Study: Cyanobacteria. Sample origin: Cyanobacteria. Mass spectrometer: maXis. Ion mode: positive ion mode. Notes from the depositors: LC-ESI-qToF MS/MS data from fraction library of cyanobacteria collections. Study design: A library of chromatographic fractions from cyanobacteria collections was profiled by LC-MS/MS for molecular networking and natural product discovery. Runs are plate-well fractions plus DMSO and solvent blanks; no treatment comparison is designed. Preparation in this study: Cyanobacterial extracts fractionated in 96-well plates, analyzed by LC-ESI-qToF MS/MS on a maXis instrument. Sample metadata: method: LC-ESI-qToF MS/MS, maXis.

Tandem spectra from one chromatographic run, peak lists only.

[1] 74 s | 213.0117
97.9931	27
98.0244	5
98.9942	4
100.9983	8
105.0667	4
106.9704	4
106.9977	29
107.9979	8
116.0037	6
123.0073	4
132.9387	5
134.9841	10
135.0483	10
136.9993	100
146.0054	50
147.0072	5
160.9928	5
169.1309	5
176.0078	19
177.0060	6
179.1039	5
195.1324	6

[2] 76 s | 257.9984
102.9420	9
109.0931	9
111.1229	9
132.9396	8
134.9559	52
135.9737	8
149.1369	8
151.9204	10
166.9257	9
171.0157	8
172.0949	12
178.9455	100
179.9520	14
182.0946	8
183.0438	8
196.9518	12
197.0839	9
211.2174	8
213.9741	8
228.1310	10
238.1340	10
238.9301	8

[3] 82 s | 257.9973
58.0863	8
132.9415	12
134.9556	18
135.9530	7
138.0144	6
141.0943	7
146.0086	7
148.9354	7
154.9702	6
162.9722	8
168.0308	7
177.9544	7
178.9457	100
179.9519	8
183.1410	7
196.9593	16
197.9749	17
218.9079	6
219.0986	10
220.1032	6
235.1005	7
235.9435	8

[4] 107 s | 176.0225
89.9820	8
97.9939	98
98.9912	7
99.9832	6
100.0743	13
101.0016	40
106.9995	100
107.9960	8
116.0036	42
116.9983	12
125.0093	9
132.0023	6
133.0976	7
137.0011	46
138.0013	14
139.0005	8
139.9992	8
140.1055	7
146.0052	39
158.1226	7
166.0451	6
167.0082	7

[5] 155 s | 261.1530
113.0191	23
130.0861	19
133.0997	16
155.0765	20
162.9763	17
171.1093	18
180.9870	23
181.0824	39
183.0419	21
184.9551	18
194.9939	17
197.0503	20
199.1203	25
200.0425	20
208.0735	23
208.9845	24
219.0977	100
221.9450	20
223.0761	16
227.1370	50
237.1062	18
243.2066	16

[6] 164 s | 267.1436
97.0282	81
121.1014	80
132.0412	81
145.0218	75
146.0638	73
146.9865	73
149.0883	78
160.0529	100
164.9978	88
167.0724	83
185.0446	75
185.0987	75
197.0701	73
207.0358	78
210.0443	77
220.9586	80
239.0318	75
249.1122	84
251.0295	75
251.1258	86
251.9496	80
265.0745	80

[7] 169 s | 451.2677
109.0993	10
133.1040	15
161.0925	12
163.1099	8
164.0757	9
179.1040	11
193.0810	25
195.0704	13
253.1034	100
254.1088	8
255.1208	35
256.1189	10
257.9995	8
277.0756	9
285.1034	8
307.1543	13
317.1516	12
353.6705	9
389.1984	11
403.2027	8
436.1464	9
449.2119	21

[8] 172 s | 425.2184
109.1001	91
155.1109	85
168.1360	52
197.1138	83
209.0493	60
230.0774	81
235.0935	67
241.0988	58
244.1008	53
253.1013	100
287.0996	53
305.1096	64
308.1763	59
347.1446	78
349.1689	86
351.1762	62
379.1953	50
389.1996	61
407.1612	57
407.2108	52
423.2014	58
423.2381	49

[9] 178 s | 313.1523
89.9290	11
108.0913	11
117.0145	12
130.1573	17
165.0896	12
177.0911	12
183.0087	11
184.9568	39
186.9571	24
199.0585	14
199.1512	10
201.1277	11
206.1161	10
209.0837	16
221.0594	10
235.1642	10
237.1084	100
259.1072	10
274.1026	11
279.0905	11
283.1046	10
311.1494	23

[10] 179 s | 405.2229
145.1017	14
193.0858	20
209.0824	19
217.1268	19
237.0746	15
237.1072	13
263.1240	18
329.1245	15
329.1730	100
330.1742	15
345.1854	18
347.1545	15
356.2034	14
359.1755	17
385.1656	14
386.1668	17
387.1865	12
388.2289	25
389.1921	24
389.2370	22
390.2444	19
403.2070	31

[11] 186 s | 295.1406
111.0835	43
132.0364	47
153.0484	44
155.0757	76
155.1062	56
160.1329	68
166.0935	40
171.0547	41
173.0950	73
183.0626	40
190.1279	42
203.0430	43
205.1194	41
211.1307	99
219.0990	68
235.0935	100
245.0910	44
263.1669	65
269.0420	44
277.1489	67
293.1320	98
293.1698	59

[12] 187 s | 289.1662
140.1032	6
145.1010	6
155.0712	7
157.0976	7
162.0526	10
171.1112	8
173.0966	7
187.1110	11
195.1187	7
211.1285	10
217.1197	8
229.1201	100
230.1258	15
231.1009	7
247.1695	6
257.1296	16
269.1024	6
269.1503	8
271.1748	7
272.1701	7
273.1816	7
287.1600	9

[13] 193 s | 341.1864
101.0046	11
109.1022	22
119.0471	11
123.1203	12
137.0942	16
143.0828	16
149.0226	14
197.1194	22
210.0678	11
213.0767	15
227.0905	12
237.1077	31
240.2324	18
244.0827	11
261.1128	12
265.1047	100
266.1112	16
285.1848	14
301.1030	12
339.1490	14
339.1762	12
339.2036	12

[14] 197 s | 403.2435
109.1012	15
129.0668	10
145.1032	9
178.0646	9
180.0753	9
247.1348	11
251.1011	9
275.1582	15
283.2053	9
294.1642	10
297.1585	10
309.1458	13
320.1223	9
327.1503	10
343.1889	11
354.6861	9
359.1878	10
365.2111	13
366.6599	10
383.2232	9
386.2030	10
401.1953	100

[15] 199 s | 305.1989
72.0340	17
109.0973	26
111.0821	18
113.0940	15
125.0579	22
131.0814	14
133.1012	33
147.0836	16
155.1051	100
157.1089	26
197.1187	27
224.1267	16
227.1634	34
230.0377	16
245.1628	16
247.1348	22
268.0767	16
287.1967	21
289.1746	17
303.1143	21
303.1563	55
303.1899	17

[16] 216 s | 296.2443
97.9972	63
121.1059	56
141.0565	56
144.0457	48
145.1027	93
147.1230	50
151.0805	58
157.0932	54
161.1324	53
167.1111	49
182.1136	53
188.1439	47
195.0693	51
217.1616	63
226.0349	52
230.0411	49
234.9876	52
235.0993	82
249.1489	100
271.1423	77
276.2237	49
277.2180	100

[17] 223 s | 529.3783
171.0894	58
201.0658	50
211.1133	55
235.0911	59
255.1783	78
261.0749	59
264.1582	69
278.0245	52
295.1685	60
305.1928	53
321.2035	50
355.1663	81
380.1891	54
387.1552	53
396.2499	59
451.2175	61
454.2324	77
485.2530	52
493.2427	55
527.1280	74
527.2612	100
527.2944	87

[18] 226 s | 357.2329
105.0661	9
109.1005	18
110.1019	8
113.0066	10
117.0649	8
147.1170	8
159.1115	10
161.0961	9
189.0907	13
243.1387	12
254.1627	10
257.1463	11
260.0728	8
279.1846	8
280.1563	8
281.1395	9
281.1716	8
297.1107	10
315.1896	11
340.1971	13
341.2087	9
355.1884	100

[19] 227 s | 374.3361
128.0596	57
185.0980	64
199.1490	80
199.9615	53
211.1456	86
217.1655	55
231.1384	100
254.0869	54
255.0364	59
279.0981	64
297.6946	52
307.1148	65
312.2034	60
313.1736	67
316.2039	54
316.2633	86
317.1495	55
346.3101	96
357.2057	52
357.2405	52
359.2805	61
372.2061	70

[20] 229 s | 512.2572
102.0898	59
109.0996	37
135.1167	46
145.0987	36
147.0784	34
148.0794	39
155.0721	62
168.0797	39
253.1550	34
279.1372	71
299.1624	100
307.1312	85
325.1393	34
331.1376	100
332.1458	48
345.1468	44
367.1519	42
385.1637	36
400.2433	43
401.2545	33
411.1304	58
425.1495	91

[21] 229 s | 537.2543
109.0621	33
145.1108	34
176.0813	37
194.8306	32
211.0530	33
253.0854	32
263.1957	37
289.1515	34
301.1555	32
305.1995	38
325.1634	37
334.2117	35
335.1088	38
339.1617	53
385.1810	32
417.2067	49
422.2339	100
425.2248	41
452.1218	35
479.3012	34
534.1974	41
535.2631	56

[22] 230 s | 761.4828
172.0872	29
273.1409	41
274.1473	37
329.1820	45
333.2076	39
334.2150	40
337.1795	42
355.1863	35
361.2378	47
369.2026	32
371.1784	39
397.1834	32
401.2200	31
418.0826	34
437.1951	31
438.1994	37
453.2094	35
475.2441	32
515.3648	31
523.1924	32
577.2590	31
759.4037	100

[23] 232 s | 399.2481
109.1019	58
127.1118	17
148.0817	18
156.0996	17
161.0937	25
161.1426	16
187.1065	28
217.1008	16
218.0830	18
234.1952	20
267.1493	16
283.1287	16
289.1818	16
325.2026	16
339.1916	100
340.2056	16
357.2048	39
380.6852	18
381.2127	22
383.2162	20
397.2007	40
397.2439	19

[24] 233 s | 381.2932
114.0606	33
142.0700	34
151.0731	34
171.0575	33
171.0785	54
185.1314	33
197.0927	32
197.1337	56
201.0829	32
212.1189	31
219.1053	33
225.1204	31
254.1565	31
267.1444	39
267.2046	33
300.6927	33
301.0828	32
304.1190	31
365.1833	32
379.1728	89
379.1985	43
379.2454	100

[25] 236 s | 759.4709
221.1302	68
273.1461	100
291.1599	98
317.1624	89
330.1797	79
335.2203	74
355.1877	94
356.1541	79
357.2054	72
369.1968	72
371.1798	84
383.2087	92
397.2012	81
403.2285	84
451.2383	91
452.2284	70
453.2166	74
477.2177	95
479.2225	73
493.2643	74
494.2549	75
535.2136	72

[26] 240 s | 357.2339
109.1004	34
142.0747	35
159.0813	29
181.0998	31
183.1202	35
187.1080	33
197.1345	34
235.0700	27
243.1387	30
261.1170	28
271.9064	26
288.9245	27
295.1688	29
297.1430	57
299.2009	100
300.2054	27
313.1764	30
315.1840	40
317.0782	29
339.1909	48
355.1827	90
355.2267	64

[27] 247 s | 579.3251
121.0674	67
181.1053	63
185.0665	69
201.0915	73
211.0790	68
230.0946	69
235.1587	69
267.1201	100
291.1448	69
296.0985	63
335.2167	70
355.1859	75
378.6662	64
391.8299	74
398.1585	70
420.1976	65
453.4302	65
460.2470	82
464.0782	63
496.1828	68
540.7779	74
577.3190	85

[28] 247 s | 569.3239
146.0929	40
157.1008	43
171.1202	40
184.0499	43
199.1039	41
209.1192	39
225.0399	39
230.1379	43
273.1486	52
293.1586	42
327.1545	41
364.1800	39
427.7006	42
484.2592	41
493.2170	47
509.2526	100
510.2490	83
522.2238	56
527.6957	52
542.2877	43
567.2659	43
567.3138	78

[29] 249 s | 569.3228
147.0833	41
233.1002	52
271.0476	46
285.0961	42
319.2338	42
319.2903	41
336.2451	54
359.1728	44
398.2659	43
423.2385	52
435.2169	46
454.1935	41
481.2220	41
489.7009	47
495.6733	43
499.2275	43
509.2481	100
510.2439	68
531.2862	41
541.2789	49
565.3627	51
567.2640	43

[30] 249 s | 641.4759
188.9065	56
199.1096	54
212.0776	70
213.1487	50
237.2785	52
247.1744	56
251.1799	60
255.1349	53
293.1723	52
293.2064	51
298.1308	51
305.1300	51
308.1935	58
317.1814	55
343.2294	50
347.3936	56
357.1979	100
384.2442	51
496.0899	50
553.3087	52
587.3353	52
637.2910	51

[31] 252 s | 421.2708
66.0603	36
118.0350	38
145.1055	36
147.0804	39
153.0532	41
159.1174	39
181.0217	36
183.0813	50
203.1110	51
215.0553	47
221.1096	39
236.9498	38
256.1777	41
261.0521	37
279.1702	43
339.1441	42
348.2239	44
351.1975	38
356.6903	36
373.2165	40
419.2295	80
419.2793	100

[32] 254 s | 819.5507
189.1330	5
196.1239	4
221.0475	4
267.1347	5
268.1465	4
278.0807	4
351.1790	4
387.3037	4
393.1537	4
413.7187	4
417.2127	4
417.2765	4
419.2452	7
421.0904	4
421.2334	100
422.2369	34
423.2429	10
433.2491	4
650.7385	4
746.5426	4

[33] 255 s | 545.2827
109.1055	45
145.1031	64
170.0228	48
172.1131	45
184.9605	43
209.0881	47
242.1772	43
249.1142	46
281.1457	47
295.1136	58
321.1754	75
358.1804	45
360.9050	48
365.1634	81
373.0898	49
412.6831	48
460.1613	100
472.0338	48
501.2393	63
530.3905	51
543.2414	62
543.2905	64

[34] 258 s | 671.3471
105.0691	38
139.1331	31
195.0619	73
274.0896	96
281.0987	100
292.1163	35
309.1306	74
327.1180	35
343.1513	32
349.1974	50
350.2066	46
352.2132	31
367.1366	51
371.1245	32
385.1433	81
395.1675	87
396.1528	37
421.2323	41
436.1666	32
481.2038	48
567.2333	45
609.3471	48

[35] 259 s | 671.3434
195.0582	20
221.1988	17
223.0907	17
274.0910	38
281.1007	36
282.0979	35
299.1075	27
309.1320	52
349.1976	100
359.2337	32
367.1412	20
377.2349	22
385.1457	28
395.1668	27
400.2084	20
419.2365	23
421.2285	19
471.1832	27
557.2215	23
567.2432	30
581.2440	18
669.3688	26

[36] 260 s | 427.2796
143.1084	7
151.0730	6
155.0824	7
168.1055	7
188.1247	7
218.1164	7
220.1079	6
233.1241	6
239.2011	7
281.1561	7
293.1541	8
300.1267	7
349.1138	7
349.1970	100
350.2011	16
358.6745	8
370.6839	7
385.2453	8
408.1639	7
409.2887	8
425.1612	7
425.3162	6

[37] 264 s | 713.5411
129.0667	21
149.0917	21
152.0799	23
193.0729	25
227.1701	21
233.1566	22
261.1166	24
261.1424	21
316.2263	51
320.2017	21
334.2350	100
335.2425	44
337.1021	41
338.1175	28
346.2031	22
379.2037	31
380.1696	21
387.2033	27
399.2062	54
477.5067	25
697.2328	21
711.3840	38

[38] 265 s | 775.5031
135.0076	5
165.0513	5
252.2369	5
273.1496	8
289.1463	6
299.1618	5
309.1427	5
321.1781	6
327.1790	6
339.1924	60
340.2011	14
357.2047	7
371.2163	5
396.1576	5
399.2137	100
399.2743	7
400.2206	19
401.2244	5
403.2415	6
427.2676	5
623.3669	6
773.4582	8

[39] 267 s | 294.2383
114.1264	55
133.1023	92
134.0775	61
135.1258	56
160.1329	72
161.0906	55
161.1291	55
163.1064	56
173.0049	68
194.1586	66
214.1636	66
215.0996	55
226.2295	55
228.1824	59
231.2118	61
259.1205	73
259.2082	78
277.1810	55
277.2139	86
279.2340	100
291.2022	62
292.1983	95

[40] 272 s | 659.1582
119.0835	27
177.0570	28
196.1382	30
222.0225	49
270.1568	28
285.1045	34
307.1717	29
334.2355	29
349.2030	44
416.1154	31
424.0995	100
425.0796	47
471.4210	27
557.0784	36
579.1301	36
600.2930	31
623.1307	62
624.1273	41
625.1345	88
656.2914	30
657.2885	47
657.3819	49

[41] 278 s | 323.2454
109.1014	68
143.0832	38
154.1263	38
155.1088	57
156.1342	37
181.1050	39
182.9523	43
187.1388	40
197.0756	42
199.1766	40
207.1416	42
221.1335	61
225.1440	39
259.2195	39
267.2172	39
274.1093	44
283.1737	40
292.1932	43
303.2380	100
305.2082	38
321.2048	100
321.2447	54

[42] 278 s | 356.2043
74.0959	29
122.0714	24
145.1008	26
146.0682	100
159.0121	24
181.1184	36
185.1528	25
189.0675	24
191.1475	23
214.0994	25
215.0789	24
215.1111	42
231.1833	27
233.0947	49
234.0882	47
245.0725	26
253.1609	24
261.1135	24
263.0660	24
277.1802	24
338.1720	32
349.2017	28

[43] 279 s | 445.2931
107.0779	84
121.1409	59
146.1178	62
149.0957	63
159.1177	64
177.1258	60
203.1426	59
219.0581	63
250.0736	63
285.1480	60
306.9888	62
320.1688	60
323.1522	68
327.1974	68
329.1551	59
339.0751	62
368.1670	68
373.1288	63
375.2092	60
381.2120	58
385.2372	100
427.2213	74

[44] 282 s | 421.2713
157.0979	61
161.1069	37
251.0971	35
262.1241	39
269.1269	43
274.2376	35
303.1230	35
311.2081	36
317.2123	65
323.2381	47
334.1707	42
353.1847	50
363.2188	36
367.0102	38
372.7093	42
374.8756	36
375.1877	38
379.0233	42
382.2132	48
418.7291	36
419.2350	100
419.2798	50

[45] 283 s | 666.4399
149.0955	81
155.9973	90
178.0963	76
189.1276	79
235.1306	81
267.1455	76
289.1405	74
317.1025	74
321.2019	81
329.1715	73
331.0565	76
334.1198	73
337.1022	97
345.1336	98
347.2143	74
348.6624	92
359.2132	77
409.2054	81
415.1084	81
447.2507	100
603.3214	73
607.3242	77

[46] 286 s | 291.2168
133.0952	57
158.0700	38
171.0757	35
171.1095	34
175.0739	36
176.9898	32
179.0806	36
187.0208	33
195.0275	32
201.0771	36
202.8958	33
204.0825	33
206.9871	32
213.0030	34
213.0815	35
214.9127	32
217.1710	32
224.1626	34
232.1133	34
238.0574	44
247.1802	37
249.1904	100

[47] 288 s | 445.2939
107.0512	70
131.0825	70
147.1145	70
180.0637	59
183.7826	62
191.1120	65
198.0717	68
206.9959	78
246.8738	62
269.1992	69
289.1445	62
293.1595	59
311.1596	59
317.1626	78
327.1106	64
328.2063	64
337.1796	63
337.4062	61
383.2141	100
384.2264	83
385.2338	84
443.2479	64

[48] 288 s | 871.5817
143.0847	5
222.1204	5
273.1451	4
292.1847	5
293.1515	5
294.1542	7
301.1863	5
357.1950	6
368.2091	6
378.0041	5
385.2432	7
430.1821	5
439.2024	5
445.2514	18
446.2544	6
447.2498	100
448.2547	24
449.2558	16
451.2049	6
477.1682	5
644.2274	5
869.4371	4

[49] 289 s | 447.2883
107.0860	19
153.0903	21
155.0790	21
161.0943	19
169.1081	19
235.1277	24
255.0039	28
258.0672	20
293.1455	41
313.2373	21
337.0659	28
356.1871	19
367.1713	36
381.1898	32
384.2159	22
385.2317	48
388.1896	20
410.2611	27
415.1446	25
431.1888	21
433.3092	21
445.2517	100

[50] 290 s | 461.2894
257.1503	15
267.1336	14
287.1271	22
318.1411	16
325.1637	21
343.1844	31
359.1901	14
362.1456	29
371.2151	29
381.1972	26
385.2109	14
386.2266	15
403.2108	15
429.2226	100
430.2161	21
431.2265	13
443.2415	30
444.2430	17
458.2477	16
458.2787	15
459.2321	77
459.2893	22

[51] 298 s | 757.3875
186.0965	43
195.0655	49
273.1365	64
281.0975	83
283.1417	43
309.1272	100
309.1964	50
334.2111	50
335.1954	47
367.1319	77
371.0632	43
381.2531	46
385.1496	45
395.1714	84
396.1996	83
429.2118	42
460.4361	45
471.1824	53
557.2045	60
567.2315	63
639.2708	46
755.3880	68

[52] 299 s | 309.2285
105.0733	13
148.0842	16
149.0935	100
150.0964	13
166.0937	21
167.1009	13
181.0795	16
183.1196	13
190.1155	15
207.1013	44
208.0994	18
222.1264	13
247.1023	13
247.1335	13
260.1115	13
264.2034	19
275.1999	19
291.1880	29
292.1959	22
293.2060	15
307.1584	14
307.2065	16

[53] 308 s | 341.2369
59.0461	25
145.1004	24
149.1278	24
157.1087	25
159.0814	23
171.1024	31
173.0966	22
174.0646	24
184.0315	29
195.0950	22
218.1084	30
221.1315	26
223.1456	24
227.1471	24
236.1032	22
261.1054	22
277.1768	23
301.2183	25
323.1988	100
324.1999	27
324.2460	24
339.1912	54

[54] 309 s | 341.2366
105.0736	25
146.0932	20
159.1193	24
161.0925	21
173.1284	25
183.1107	21
187.1139	22
214.1160	27
217.1365	21
224.1604	22
225.1209	28
226.1044	21
228.1304	22
244.1179	22
270.1216	23
299.6969	21
301.2129	22
302.2155	33
323.1950	100
325.2214	31
327.1533	21
339.1895	68

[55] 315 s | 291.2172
105.0672	94
137.9957	35
138.0963	37
142.1269	35
160.1361	75
161.0946	50
173.1280	35
177.1263	45
199.0898	35
206.1149	35
210.0941	37
214.1200	37
219.1829	35
223.1182	37
240.1163	37
247.1084	41
249.1273	47
275.2030	70
289.1478	43
289.1748	100
289.2076	59
289.2561	85

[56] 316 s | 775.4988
193.1211	21
199.0758	21
216.1049	20
233.1168	27
273.1468	32
289.1359	34
325.1747	24
344.1845	23
366.2090	21
381.2007	38
391.0894	21
395.2169	38
396.2256	100
397.1740	21
399.2169	29
405.2124	22
411.2125	20
417.2286	32
461.2432	25
589.1401	21
741.4144	27
773.4279	81

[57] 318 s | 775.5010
165.0674	28
193.1133	26
238.2180	26
240.1232	28
273.1443	80
325.1784	32
337.1722	40
341.1681	28
344.1984	29
381.2064	46
382.2148	37
386.2449	38
396.2289	100
397.2299	55
411.2191	45
419.2037	29
706.5367	27
711.3854	29
712.4050	26
727.4099	29
743.4150	29
773.4190	79

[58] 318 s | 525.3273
121.0997	45
201.1258	43
214.9135	47
229.2004	46
267.1142	46
297.2660	54
335.1080	48
357.2449	45
388.1834	51
407.0804	52
409.2235	44
412.1112	43
421.2722	43
435.2537	66
437.2322	59
443.1554	45
453.2278	50
454.1180	62
476.2527	47
495.2686	44
496.2354	45
507.2858	100

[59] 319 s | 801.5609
114.1225	79
151.1274	74
273.1426	100
277.1436	77
282.3531	87
290.1310	90
316.2257	82
367.1684	85
378.1406	77
399.2045	85
400.2112	76
419.2231	79
421.2641	85
427.1901	77
447.2482	76
548.0941	77
551.7473	92
564.0349	81
695.1774	82
703.4508	100
750.8375	82
798.6041	77

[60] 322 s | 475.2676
105.0715	4
146.0739	5
163.0788	5
167.0761	4
228.1438	4
240.9749	4
257.1354	5
271.1134	4
284.1783	4
320.9856	5
322.2169	4
322.8174	4
329.1053	5
361.1750	5
362.1666	5
383.3050	5
389.2347	4
412.1392	6
415.2060	100
416.2105	30
417.2175	5
473.3058	6
